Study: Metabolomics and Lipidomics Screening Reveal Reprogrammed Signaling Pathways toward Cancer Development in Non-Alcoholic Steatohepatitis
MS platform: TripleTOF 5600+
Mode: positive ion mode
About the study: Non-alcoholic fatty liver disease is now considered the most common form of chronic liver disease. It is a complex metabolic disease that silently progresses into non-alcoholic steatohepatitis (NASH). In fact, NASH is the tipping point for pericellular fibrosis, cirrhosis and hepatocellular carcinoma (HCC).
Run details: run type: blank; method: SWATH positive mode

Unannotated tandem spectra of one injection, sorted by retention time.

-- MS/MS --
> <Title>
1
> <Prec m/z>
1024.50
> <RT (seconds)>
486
Product m/z	I
112.8932	323
708.3454	268
1002.1000	383
1004.0690	354
1006.0684	1000
1008.0676	546
1008.1371	612
1010.0333	709
1010.1029	385
1010.2217	321
1012.3405	513
1014.1418	808
1020.0716	386
1021.1048	322

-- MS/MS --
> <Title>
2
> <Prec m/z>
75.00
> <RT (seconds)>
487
Product m/z	I
51.0236	33
53.0035	89
53.0386	97
55.0537	45
56.0501	74
58.8681	45
59.0569	1000
60.0465	110
61.0300	86
69.0443	217
70.0645	137

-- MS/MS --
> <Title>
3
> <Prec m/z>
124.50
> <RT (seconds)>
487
Product m/z	I
58.0655	573
59.0502	325
59.0724	156
65.0402	225
67.0513	100
72.0815	104
73.0649	205
91.0534	140
108.0826	101
109.1033	90
114.0934	125
118.0881	1000
119.0901	105
121.0303	153

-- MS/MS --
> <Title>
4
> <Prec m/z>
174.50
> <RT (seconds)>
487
Product m/z	I
73.0642	465
84.9584	212
107.0854	260
117.0642	277
118.0847	401
123.1176	227
133.0636	217
135.0437	529
135.0979	353
149.0225	1000
149.1136	208
163.0388	213
163.1235	294
170.1101	323

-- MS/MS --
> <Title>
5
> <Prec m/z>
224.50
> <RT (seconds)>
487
Product m/z	I
69.0695	292
91.0527	245
93.0692	269
111.1156	425
129.0695	348
133.0979	297
149.0229	1000
159.0641	447
165.0538	268
177.0528	382
205.1560	828
217.1053	318
219.1732	417
220.1802	629

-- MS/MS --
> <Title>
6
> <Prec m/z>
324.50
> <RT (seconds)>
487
Product m/z	I
59.0607	738
98.9852	665
111.1160	443
112.8970	581
115.0775	619
133.0863	691
189.1203	463
197.9281	502
259.2213	487
311.2077	1000
313.1252	479
315.2731	480
317.1110	784
321.1452	487

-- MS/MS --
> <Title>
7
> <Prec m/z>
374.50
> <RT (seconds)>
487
Product m/z	I
73.0464	178
133.0858	147
149.0246	543
167.0341	132
250.9673	130
266.9991	649
267.9975	124
268.9981	137
355.0704	1000
355.2310	236
356.0755	415
357.0692	158
371.1030	455
372.1022	234

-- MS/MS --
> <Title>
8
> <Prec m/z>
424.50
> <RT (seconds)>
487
Product m/z	I
133.0841	281
149.0221	688
185.1164	341
207.0303	380
221.0866	248
295.1056	275
337.0639	356
341.0132	257
405.1503	336
407.1642	674
409.1787	774
410.1257	1000
411.1369	254
415.2542	497

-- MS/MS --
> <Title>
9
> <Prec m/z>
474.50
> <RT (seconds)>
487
Product m/z	I
147.0628	225
207.0329	231
221.0853	326
295.1041	227
341.0187	735
342.0166	252
369.1224	294
429.0872	807
430.0879	257
431.0889	227
445.1219	1000
446.1189	471
447.1118	337
459.2773	359

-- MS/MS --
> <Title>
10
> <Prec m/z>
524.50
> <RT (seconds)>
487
Product m/z	I
133.0862	255
147.0658	240
221.0840	224
281.0544	1000
282.0541	238
283.0528	191
326.9691	185
415.0346	295
503.1107	228
503.3074	697
504.3111	285
520.1379	158
520.3327	929
521.3405	203

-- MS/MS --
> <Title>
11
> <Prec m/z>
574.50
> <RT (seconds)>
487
Product m/z	I
114.8984	83
221.0863	180
336.6905	95
543.3012	242
552.2119	81
555.2397	1000
556.2519	382
557.2455	210
560.2695	81
560.3254	204
569.2180	255
569.2828	95
570.2274	123
571.2706	90

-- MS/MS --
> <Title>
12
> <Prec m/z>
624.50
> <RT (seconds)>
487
Product m/z	I
221.0880	151
267.0018	96
281.0556	163
355.0707	537
356.0729	209
357.0770	97
601.2933	122
610.1852	1000
611.1809	541
612.1788	472
613.1858	204
614.1906	94
615.2944	259
621.3704	135

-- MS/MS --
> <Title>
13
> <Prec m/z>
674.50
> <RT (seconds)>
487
Product m/z	I
112.8957	233
221.0852	319
281.0544	193
336.6888	278
341.0152	542
342.0186	357
355.0652	216
356.0641	197
429.0847	727
430.0845	282
431.0856	195
484.5507	218
659.3349	1000
660.3381	187

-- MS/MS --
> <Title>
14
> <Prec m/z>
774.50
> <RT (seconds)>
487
Product m/z	I
112.8969	145
114.8919	78
336.6945	76
338.7028	69
429.0881	85
688.4084	82
752.3983	78
758.2198	1000
759.2277	824
760.2343	656
761.2173	272
762.2265	280
763.2166	131
765.3093	70

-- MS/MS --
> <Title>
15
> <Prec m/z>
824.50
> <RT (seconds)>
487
Product m/z	I
112.8990	572
260.7618	576
355.0739	574
472.5781	552
526.5225	466
571.6389	607
626.6160	636
678.4106	1000
688.3566	533
724.4861	547
803.2396	432
822.2309	583
822.4374	437
824.4881	438

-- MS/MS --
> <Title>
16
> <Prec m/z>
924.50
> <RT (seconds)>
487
Product m/z	I
558.4885	184
560.4798	302
689.4109	283
692.3513	193
694.3425	180
706.3424	183
710.3535	275
784.2963	273
833.2747	197
842.2614	226
876.3126	202
908.2630	264
922.0184	1000
922.2664	269

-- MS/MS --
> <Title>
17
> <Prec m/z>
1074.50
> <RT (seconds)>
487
Product m/z	I
112.8956	589
690.3902	827
754.3287	489
976.1597	556
988.2043	493
990.1147	870
994.1331	685
1008.3239	996
1010.0381	1000
1014.1038	999
1016.2367	625
1059.2455	510
1069.1047	513
1069.4741	513

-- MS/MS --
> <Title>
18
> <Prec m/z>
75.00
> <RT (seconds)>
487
Product m/z	I
50.0146	35
53.0021	75
53.0388	80
55.0544	62
58.0316	36
58.0661	33
59.0558	1000
60.0438	68
60.0802	83
61.0303	44
69.0452	216
70.0616	108
72.0422	25
72.0813	93

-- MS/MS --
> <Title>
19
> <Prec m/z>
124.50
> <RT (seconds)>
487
Product m/z	I
55.0533	192
58.0645	790
59.0476	267
59.0726	265
65.0379	301
67.0519	134
72.0788	191
73.0638	219
79.0513	162
93.0556	186
109.0088	146
118.0853	1000
121.0296	138
122.0942	251

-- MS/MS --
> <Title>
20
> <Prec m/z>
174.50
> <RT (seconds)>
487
Product m/z	I
59.0487	196
73.0640	245
84.9597	265
93.0691	190
107.0846	296
117.0676	265
118.0855	248
121.0989	232
133.0656	187
135.0427	612
135.0946	215
149.0226	1000
163.0380	231
163.1217	298

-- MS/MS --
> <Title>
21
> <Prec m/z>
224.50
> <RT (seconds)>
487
Product m/z	I
69.0692	181
77.0375	179
93.0686	288
111.1171	195
149.0221	1000
159.0657	392
165.0550	344
177.0525	238
205.1571	921
207.1697	212
217.1037	262
219.1713	263
220.1818	365
222.1124	252

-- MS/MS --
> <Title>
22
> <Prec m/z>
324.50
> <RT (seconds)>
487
Product m/z	I
59.0591	466
111.1182	305
112.8954	362
133.0873	400
197.9295	355
199.1697	517
231.1524	304
265.1460	468
301.1374	326
311.2059	1000
312.2023	367
313.2235	344
314.1352	334
321.1302	361

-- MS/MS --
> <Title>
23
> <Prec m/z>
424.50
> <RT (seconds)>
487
Product m/z	I
112.8972	260
149.0215	441
185.1185	310
207.0330	403
221.0834	338
223.0875	296
295.0999	451
341.0164	409
342.0098	312
407.1686	1000
409.1859	600
410.1301	732
411.1377	319
414.2427	392

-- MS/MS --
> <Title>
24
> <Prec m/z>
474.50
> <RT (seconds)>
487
Product m/z	I
147.0653	278
221.0843	403
341.0201	785
342.0183	198
343.0143	202
369.1210	320
429.0912	533
430.0896	244
445.1198	1000
446.1251	439
447.1191	215
459.1751	177
459.2806	191
462.1476	192

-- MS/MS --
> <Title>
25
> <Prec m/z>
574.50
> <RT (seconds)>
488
Product m/z	I
221.0839	191
222.0831	154
260.7584	135
534.1886	182
555.2510	1000
556.2508	371
557.2524	407
560.3322	293
561.3436	327
563.3795	186
563.5873	140
569.2218	542
570.2270	152
571.2781	142

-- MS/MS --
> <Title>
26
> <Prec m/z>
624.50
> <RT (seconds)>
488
Product m/z	I
221.0828	181
266.9995	141
281.0511	148
355.0696	603
356.0700	256
357.0715	102
604.3480	133
606.3547	100
610.1852	1000
611.1866	787
612.1819	645
613.1851	180
614.1826	109
615.2966	109

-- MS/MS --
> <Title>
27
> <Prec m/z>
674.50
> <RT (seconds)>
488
Product m/z	I
112.8959	196
221.0799	244
267.0070	133
295.0970	192
341.0210	359
355.0677	415
356.0699	154
429.0918	871
430.0872	190
431.0836	191
659.3329	1000
660.3304	382
661.3201	313
669.3272	236

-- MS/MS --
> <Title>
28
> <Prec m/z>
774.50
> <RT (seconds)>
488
Product m/z	I
281.0546	176
336.6997	136
355.0721	148
488.5314	116
505.1068	118
708.3814	161
754.4595	143
758.2231	1000
759.2214	338
760.2432	277
762.3820	168
765.6259	192
771.3655	193
772.4327	193

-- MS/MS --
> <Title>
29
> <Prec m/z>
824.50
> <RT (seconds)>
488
Product m/z	I
112.8970	305
355.0726	564
357.0680	490
447.6563	229
534.5770	250
628.6490	272
712.3655	362
762.2885	374
803.2919	307
804.3209	230
806.3649	1000
817.6856	310
818.4773	310
818.8895	542

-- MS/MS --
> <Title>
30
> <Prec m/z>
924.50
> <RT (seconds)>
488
Product m/z	I
112.8938	229
634.4142	205
636.4114	245
689.4233	295
694.3716	270
706.3698	205
708.3743	326
712.3513	300
770.2982	254
906.2714	247
907.2552	185
910.2907	430
921.9919	1000
922.0658	280

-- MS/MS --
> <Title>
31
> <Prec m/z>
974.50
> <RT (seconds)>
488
Product m/z	I
112.8985	339
338.6909	330
618.4551	315
636.4265	512
694.3575	334
696.3639	405
708.3594	612
766.3073	849
784.3073	1000
840.2607	735
916.1718	307
922.1929	890
932.1610	898
970.4468	395

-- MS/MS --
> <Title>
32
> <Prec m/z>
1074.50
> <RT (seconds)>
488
Product m/z	I
112.8951	436
114.8950	477
708.3516	725
824.3383	390
922.1148	412
960.1879	947
1005.0754	430
1006.0876	431
1021.8453	434
1024.2032	435
1054.2953	1000
1058.1154	552
1072.3453	445
1072.5989	445

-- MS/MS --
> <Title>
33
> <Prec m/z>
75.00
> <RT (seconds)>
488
Product m/z	I
53.0028	82
53.0381	62
56.0498	94
59.0569	1000
60.0475	85
60.0634	44
60.0803	71
61.0292	91
68.0560	39
69.0450	226
70.0646	32
72.0449	43
72.0803	43
73.0640	77

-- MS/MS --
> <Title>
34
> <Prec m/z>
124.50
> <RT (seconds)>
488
Product m/z	I
55.0549	102
58.0648	549
59.0486	377
59.0723	232
65.0381	260
72.0799	150
73.0642	365
79.0530	133
91.0542	108
93.0604	137
108.0797	104
114.0902	215
118.0851	1000
121.0288	258

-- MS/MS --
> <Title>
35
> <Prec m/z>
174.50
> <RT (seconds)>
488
Product m/z	I
55.0529	360
73.0634	450
79.0537	368
84.9584	348
91.0534	357
105.0676	385
107.0491	371
118.0849	558
133.0646	345
135.0448	1000
149.0239	879
161.0969	389
163.0404	499
163.1256	523

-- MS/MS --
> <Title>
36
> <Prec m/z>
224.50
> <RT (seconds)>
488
Product m/z	I
69.0712	177
93.0705	236
111.1176	216
121.0646	204
149.0244	879
158.0301	201
159.0689	323
165.0565	376
177.0556	209
205.1605	1000
206.1630	194
207.1741	196
219.1776	271
220.1850	444

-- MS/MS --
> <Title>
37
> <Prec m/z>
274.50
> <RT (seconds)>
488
Product m/z	I
57.0702	24
121.0288	38
133.0989	26
149.0243	1000
150.0282	112
161.0981	29
201.0489	25
205.0867	111
239.1528	31
270.2796	25

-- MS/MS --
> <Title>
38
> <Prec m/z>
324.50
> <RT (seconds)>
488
Product m/z	I
59.0601	645
112.8966	622
133.0853	511
197.9281	492
199.1635	635
211.1505	363
293.1842	476
303.1214	720
309.1840	476
311.2059	1000
312.2094	502
317.1166	584
319.2508	405
321.1332	498

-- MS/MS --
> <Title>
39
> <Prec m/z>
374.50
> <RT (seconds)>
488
Product m/z	I
73.0457	162
149.0213	491
199.9260	169
250.9716	117
266.9980	713
267.9995	194
268.9918	190
281.0503	170
355.0669	1000
356.0665	305
357.0646	229
365.1558	140
371.0983	385
372.0977	160

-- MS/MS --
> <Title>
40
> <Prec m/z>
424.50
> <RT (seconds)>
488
Product m/z	I
112.8952	238
147.0653	278
149.0234	266
185.1133	313
207.0337	262
221.0910	227
337.0693	215
341.0203	207
407.1729	320
407.2946	296
409.1929	405
410.1292	1000
411.1320	381
421.3065	216

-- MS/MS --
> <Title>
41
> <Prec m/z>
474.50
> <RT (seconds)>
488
Product m/z	I
147.0655	267
221.0840	210
341.0170	927
342.0187	338
369.1233	220
429.0925	594
430.0922	268
431.0932	238
445.1186	1000
446.1260	434
447.1190	358
453.2101	202
459.1688	205
459.2841	211

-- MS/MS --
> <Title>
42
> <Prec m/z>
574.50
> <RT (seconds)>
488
Product m/z	I
112.8950	156
114.8940	163
221.0849	226
222.0810	154
336.6898	189
338.6803	160
355.0739	184
371.1026	209
513.5726	196
555.2339	1000
556.2464	332
569.2167	758
570.2323	401
571.3191	169

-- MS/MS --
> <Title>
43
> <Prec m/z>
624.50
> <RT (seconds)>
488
Product m/z	I
221.0852	308
267.0037	163
281.0505	184
336.6937	108
355.0695	709
356.0686	343
357.0716	223
604.3521	308
610.1848	1000
611.1766	631
612.1824	533
613.1927	208
614.1738	161
615.3043	209

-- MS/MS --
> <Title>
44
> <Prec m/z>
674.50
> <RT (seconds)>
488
Product m/z	I
112.8956	217
221.0859	220
281.0516	247
341.0221	409
355.0742	428
357.0755	226
429.0874	1000
430.0893	542
431.0816	306
653.1532	260
659.3326	861
661.3287	261
663.3909	436
669.3177	220

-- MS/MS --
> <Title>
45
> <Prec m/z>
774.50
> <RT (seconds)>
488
Product m/z	I
112.8946	235
281.0479	305
336.6889	189
338.6946	190
343.0187	252
415.0342	304
429.0894	201
503.1120	377
694.3724	305
712.3430	345
758.2254	1000
759.2332	804
761.2112	390
761.2983	177

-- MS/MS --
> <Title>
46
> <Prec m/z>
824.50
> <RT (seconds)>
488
Product m/z	I
281.0464	404
336.6915	417
355.0686	1000
357.0726	227
496.5579	268
569.6350	287
586.4901	291
603.7435	295
624.6414	225
678.3997	235
702.4154	239
800.7361	255
806.3408	256
817.4110	344

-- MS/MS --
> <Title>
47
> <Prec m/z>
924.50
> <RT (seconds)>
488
Product m/z	I
112.8957	178
634.4075	355
690.3665	269
694.3742	543
706.3698	274
708.3609	376
768.3127	428
770.3107	320
780.2910	360
844.2564	225
900.7372	231
908.2535	194
909.2684	542
922.0165	1000

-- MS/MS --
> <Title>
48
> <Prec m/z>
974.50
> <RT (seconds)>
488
Product m/z	I
112.8982	500
114.8953	460
706.3453	535
710.3466	464
712.3231	1000
714.3615	428
846.2483	542
858.2143	825
883.2545	478
900.2101	479
914.1595	483
918.1862	891
932.1534	650
934.1705	813

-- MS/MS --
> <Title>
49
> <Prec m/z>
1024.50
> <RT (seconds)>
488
Product m/z	I
112.8961	321
486.5487	250
708.3520	302
858.2004	585
934.1274	305
1002.8788	479
1004.0594	633
1006.1096	840
1008.0702	600
1010.0717	794
1010.2175	476
1012.0756	680
1016.1559	1000
1018.1107	319

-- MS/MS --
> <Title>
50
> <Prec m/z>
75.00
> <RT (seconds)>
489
Product m/z	I
53.0020	76
53.0407	44
55.0551	72
58.0292	30
59.0540	1000
60.0595	55
60.0817	47
61.0302	56
65.0411	35
69.0448	163
70.0661	39
72.0459	42
72.0805	73
73.0643	36

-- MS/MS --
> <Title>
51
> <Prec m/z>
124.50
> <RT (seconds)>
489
Product m/z	I
55.0536	103
58.0642	672
59.0487	325
59.0707	167
65.0379	194
72.0800	153
73.0633	299
91.0535	111
107.0729	127
108.0805	104
118.0851	1000
119.0857	125
121.0281	195
122.0963	153

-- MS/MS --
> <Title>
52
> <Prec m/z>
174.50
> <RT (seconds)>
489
Product m/z	I
73.0656	349
81.0705	309
95.0883	259
117.0628	276
118.0874	673
133.0661	399
135.0454	834
135.1009	497
149.0248	1000
156.0875	271
158.0986	348
163.1298	333
170.1042	504
171.1154	354

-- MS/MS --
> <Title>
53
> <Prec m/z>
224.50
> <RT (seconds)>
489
Product m/z	I
77.0385	234
93.0717	190
129.0719	239
149.0243	893
159.0671	366
165.0565	292
177.0584	249
177.1277	194
205.1601	1000
206.1616	225
207.1766	332
217.1094	300
219.1759	326
220.1836	569

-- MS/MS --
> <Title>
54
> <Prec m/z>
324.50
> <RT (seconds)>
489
Product m/z	I
59.0600	699
89.0585	427
112.8952	626
197.9280	654
199.1687	471
253.2171	396
283.1725	637
287.2291	392
303.1174	676
310.2333	652
311.2029	1000
315.2215	428
317.1156	943
321.1351	667

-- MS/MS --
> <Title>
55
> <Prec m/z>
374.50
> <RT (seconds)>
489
Product m/z	I
73.0461	276
129.0542	146
149.0230	607
267.0013	629
268.0003	269
281.0483	149
351.2098	167
352.2371	169
355.0706	1000
355.2356	229
356.0737	425
357.0700	297
371.1046	399
372.1006	195

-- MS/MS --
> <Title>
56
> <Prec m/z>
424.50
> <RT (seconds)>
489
Product m/z	I
112.8961	374
149.0233	541
221.0853	411
297.0880	277
407.1644	813
407.3957	359
409.1790	977
409.2707	425
410.1196	1000
410.1989	417
411.1257	279
415.2555	386
416.2135	525
421.1499	343

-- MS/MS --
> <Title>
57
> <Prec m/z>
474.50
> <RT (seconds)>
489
Product m/z	I
147.0661	379
207.0326	287
221.0847	357
295.1086	392
341.0185	923
342.0190	459
343.0176	299
369.1229	389
429.0889	772
430.0894	304
445.1208	1000
446.1255	659
447.1219	310
462.1601	325

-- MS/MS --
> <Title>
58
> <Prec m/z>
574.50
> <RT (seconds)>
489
Product m/z	I
221.0842	147
371.1192	138
534.2148	166
535.2034	156
545.2874	158
551.2209	186
555.2391	1000
556.2419	347
557.2377	178
561.3353	242
566.2753	135
569.2229	849
570.2084	334
571.2609	317

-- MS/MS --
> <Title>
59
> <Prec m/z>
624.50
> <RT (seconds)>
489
Product m/z	I
221.0853	160
281.0498	130
336.6906	62
355.0680	500
356.0718	158
357.0695	101
587.3251	176
604.3491	237
610.1834	1000
611.1801	416
612.1845	520
613.1896	198
614.1838	120
615.3086	108

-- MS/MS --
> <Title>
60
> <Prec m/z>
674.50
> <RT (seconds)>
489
Product m/z	I
221.0840	119
295.0917	179
341.0162	319
355.0709	189
371.0897	107
429.0833	440
430.0975	208
431.0826	216
486.5564	123
655.3466	102
659.3274	1000
660.3362	226
661.3037	102
668.3755	103

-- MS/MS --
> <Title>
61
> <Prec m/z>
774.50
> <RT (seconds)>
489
Product m/z	I
112.9000	106
262.7523	122
281.0476	174
334.6939	114
486.5685	138
503.1030	112
694.3839	99
710.3413	211
754.3846	161
758.2119	1000
759.2210	687
760.2233	550
761.2252	231
762.2350	126

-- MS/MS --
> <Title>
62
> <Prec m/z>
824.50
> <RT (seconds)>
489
Product m/z	I
112.8937	518
336.6921	570
355.0678	749
472.5775	382
624.6320	439
632.4052	442
634.4169	442
674.3889	517
707.6681	467
750.3172	481
809.8123	625
810.3630	1000
813.4615	376
820.2516	503

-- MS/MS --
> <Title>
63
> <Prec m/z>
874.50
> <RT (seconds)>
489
Product m/z	I
542.5113	574
609.5009	374
616.4750	470
618.4445	565
630.4249	475
634.3956	477
645.5870	776
647.5842	867
708.3219	762
710.3338	610
861.3919	1000
863.3992	445
866.4210	560
867.2712	446

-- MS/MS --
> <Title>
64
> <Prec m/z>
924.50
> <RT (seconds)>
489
Product m/z	I
636.4290	202
696.3681	260
698.3588	174
706.3788	174
710.3530	300
712.3503	251
770.3130	157
840.2534	244
844.2064	163
906.2643	225
909.2626	198
918.4888	283
920.3345	312
922.0111	1000

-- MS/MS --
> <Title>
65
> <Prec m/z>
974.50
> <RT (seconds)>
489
Product m/z	I
112.8998	337
558.4785	470
634.4205	402
636.4105	332
694.3792	488
712.3362	421
714.3380	492
784.2717	1000
860.2137	466
900.2103	394
922.2077	604
938.1488	563
955.1865	325
968.7302	327

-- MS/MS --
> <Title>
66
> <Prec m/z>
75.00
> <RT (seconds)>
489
Product m/z	I
53.0008	91
53.0370	60
55.0532	36
59.0563	1000
60.0429	111
60.0629	35
60.0802	47
61.0270	77
61.0458	41
67.0515	40
69.0426	182
70.0623	91
72.0802	83
73.0634	38

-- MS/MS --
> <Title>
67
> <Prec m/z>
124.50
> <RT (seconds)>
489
Product m/z	I
55.0534	111
58.0654	577
59.0488	283
59.0722	299
65.0398	207
72.0809	150
73.0633	390
91.0567	165
108.0768	112
109.0096	106
114.0926	133
118.0870	1000
121.0299	246
122.0963	128

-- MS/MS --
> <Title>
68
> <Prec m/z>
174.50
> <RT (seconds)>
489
Product m/z	I
59.0503	543
73.0656	395
105.0690	327
107.0506	290
107.0815	434
118.0858	419
129.0710	301
133.0658	405
135.0459	572
135.1056	555
149.0229	1000
149.1178	292
158.1004	325
163.1249	313

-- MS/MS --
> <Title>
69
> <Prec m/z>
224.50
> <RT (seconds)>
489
Product m/z	I
91.0546	200
129.0667	210
145.1013	210
149.0239	1000
158.0256	174
159.0657	305
165.0557	348
177.0546	206
177.1264	231
205.1586	879
206.1623	269
217.1105	241
219.1753	269
220.1825	327

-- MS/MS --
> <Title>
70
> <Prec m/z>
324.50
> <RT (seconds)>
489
Product m/z	I
59.0591	633
112.8950	952
133.0896	774
149.0231	361
197.9287	630
199.1705	799
209.1164	391
293.2034	362
301.1191	450
307.1832	807
311.2008	1000
312.2076	583
317.1117	356
321.1288	699

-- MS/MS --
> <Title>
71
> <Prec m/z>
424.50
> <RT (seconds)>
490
Product m/z	I
147.0663	310
149.0227	489
177.1064	290
185.1205	317
221.0825	477
283.1793	269
295.1039	501
400.2553	306
407.1626	1000
408.1553	292
409.1842	592
410.1204	965
415.2689	297
416.2158	253

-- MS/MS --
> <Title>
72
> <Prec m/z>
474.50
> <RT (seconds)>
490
Product m/z	I
147.0659	220
221.0860	295
295.1026	200
341.0196	903
342.0144	156
369.1197	252
429.0853	617
430.0897	222
445.1177	1000
446.1189	424
447.1190	281
459.1693	204
459.2845	141
462.1459	148

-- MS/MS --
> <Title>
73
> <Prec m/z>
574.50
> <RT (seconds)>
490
Product m/z	I
112.8975	120
221.0840	136
262.7520	137
370.1236	108
551.2198	123
553.2156	125
555.2414	1000
556.2526	457
557.2582	132
560.3230	108
562.3414	174
569.2208	854
570.2161	202
571.2702	168

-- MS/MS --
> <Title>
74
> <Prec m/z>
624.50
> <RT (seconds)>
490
Product m/z	I
221.0850	134
266.9991	63
281.0586	100
355.0724	513
356.0713	155
357.0692	110
587.3275	153
604.3618	218
605.3588	85
610.1907	1000
611.1896	488
612.1745	634
613.1898	137
614.1819	151

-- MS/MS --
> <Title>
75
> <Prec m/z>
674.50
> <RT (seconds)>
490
Product m/z	I
112.8964	188
221.0821	182
264.7592	138
295.1076	274
341.0152	438
355.0723	341
429.0923	653
430.0974	242
431.0853	311
432.0748	166
659.3256	1000
661.3510	150
664.3725	191
670.3426	164

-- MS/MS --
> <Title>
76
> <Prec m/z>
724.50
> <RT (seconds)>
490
Product m/z	I
112.8964	505
114.8928	573
262.7509	577
336.6926	725
338.6948	875
474.1477	513
682.4879	820
701.2957	520
706.3838	834
706.4363	521
709.2393	522
710.3423	1000
713.2921	524
714.3561	524

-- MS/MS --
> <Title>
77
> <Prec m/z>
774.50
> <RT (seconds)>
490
Product m/z	I
262.7498	185
281.0464	326
338.6830	139
415.0461	132
429.0872	258
503.1168	145
504.0945	145
632.4087	162
756.4387	178
758.2220	1000
759.2300	553
760.2166	611
761.2255	330
762.2171	238

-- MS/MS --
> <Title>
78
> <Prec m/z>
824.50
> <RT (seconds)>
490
Product m/z	I
112.8979	1000
114.8917	700
264.7565	590
338.6825	477
340.6581	765
355.0806	440
356.0659	637
486.5502	864
580.5192	499
676.3954	539
694.3788	546
780.2977	579
820.2063	593
820.2998	897

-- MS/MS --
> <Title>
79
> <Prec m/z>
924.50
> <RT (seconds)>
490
Product m/z	I
112.8961	159
486.5627	168
696.3851	406
706.3302	239
708.3560	203
710.3729	204
766.3181	141
784.2755	238
786.2965	143
880.2156	151
906.2501	153
907.2715	269
920.3816	180
922.0155	1000

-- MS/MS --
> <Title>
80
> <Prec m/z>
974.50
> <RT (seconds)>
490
Product m/z	I
692.3648	780
694.3698	622
708.3378	712
782.2636	578
790.3066	663
842.2338	861
844.2270	692
846.2209	908
856.2295	609
858.2346	655
860.2107	1000
898.2019	707
932.1673	637
966.3712	733

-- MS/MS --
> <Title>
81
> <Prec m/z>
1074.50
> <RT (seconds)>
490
Product m/z	I
112.8954	712
114.8907	523
692.3724	403
945.2824	471
990.1219	643
1004.1115	486
1022.2726	490
1032.3035	492
1054.4371	498
1056.5983	664
1061.4102	499
1063.1593	500
1064.5688	1000
1069.5651	835

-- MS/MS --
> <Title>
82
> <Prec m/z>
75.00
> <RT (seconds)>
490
Product m/z	I
51.0250	58
53.0030	141
53.0387	59
56.0462	29
58.0376	45
59.0556	1000
60.0461	89
60.0807	54
61.0343	85
63.0171	31
67.0553	38
69.0453	242
70.0650	71
72.0795	39

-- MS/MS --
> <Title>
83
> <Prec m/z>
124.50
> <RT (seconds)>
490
Product m/z	I
55.0559	113
58.0662	667
59.0495	305
59.0726	174
65.0396	205
72.0808	131
73.0654	312
77.0377	173
91.0546	212
107.0747	108
108.0832	142
114.0929	102
118.0881	1000
121.0304	218

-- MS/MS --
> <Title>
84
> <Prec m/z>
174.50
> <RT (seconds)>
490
Product m/z	I
69.0704	516
73.0648	532
77.0389	416
91.0546	546
105.0702	399
115.0542	404
118.0850	573
123.1149	357
133.1047	349
135.0443	709
135.0992	431
149.0255	1000
156.0826	359
163.0406	403

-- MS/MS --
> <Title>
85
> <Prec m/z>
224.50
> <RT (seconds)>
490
Product m/z	I
91.0523	220
93.0694	205
107.0831	171
111.1155	171
145.1005	259
149.0233	975
159.0649	216
165.0574	249
173.0897	196
205.1589	1000
214.0942	176
219.1736	249
220.1768	297
222.1155	198

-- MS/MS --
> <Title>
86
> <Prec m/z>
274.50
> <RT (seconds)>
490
Product m/z	I
57.0689	26
112.8948	20
121.0291	32
149.0225	1000
150.0264	172
161.0938	26
205.0868	100
270.2808	21
271.2783	21

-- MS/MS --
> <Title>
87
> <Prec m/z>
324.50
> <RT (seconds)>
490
Product m/z	I
59.0593	726
89.0575	455
98.9831	478
112.8959	461
115.0742	542
133.0874	594
197.9295	655
199.1677	567
283.1733	748
291.1646	491
305.2172	504
311.2066	1000
317.1130	808
321.1360	462

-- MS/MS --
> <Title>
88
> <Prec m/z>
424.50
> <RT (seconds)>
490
Product m/z	I
112.8948	309
149.0262	285
185.1197	228
221.0845	294
262.7578	221
295.1024	280
307.1911	215
341.0187	341
407.1657	1000
408.1765	240
409.1876	703
410.1198	642
415.2572	215
416.2545	232

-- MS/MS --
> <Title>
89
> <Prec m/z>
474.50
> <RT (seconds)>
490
Product m/z	I
147.0651	302
221.0823	303
295.0990	251
341.0132	972
342.0190	307
369.1194	326
429.0857	752
430.0894	296
431.0849	242
445.1200	1000
446.1225	489
447.1182	301
453.2076	321
462.1465	224

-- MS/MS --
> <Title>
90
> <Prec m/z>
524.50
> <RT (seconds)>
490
Product m/z	I
133.0852	226
147.0654	206
221.0852	260
281.0512	1000
282.0503	250
283.0481	193
415.0417	262
503.1027	352
503.3074	698
504.1095	193
519.1356	220
520.1253	154
520.3318	952
521.3378	275

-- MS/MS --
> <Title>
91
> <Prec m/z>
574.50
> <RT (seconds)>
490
Product m/z	I
336.6903	184
534.2005	194
553.2285	172
555.2435	1000
556.2395	224
557.1125	141
557.2473	322
558.2577	122
560.3385	122
561.3352	141
562.3370	115
569.2236	749
570.2231	280
571.2544	233
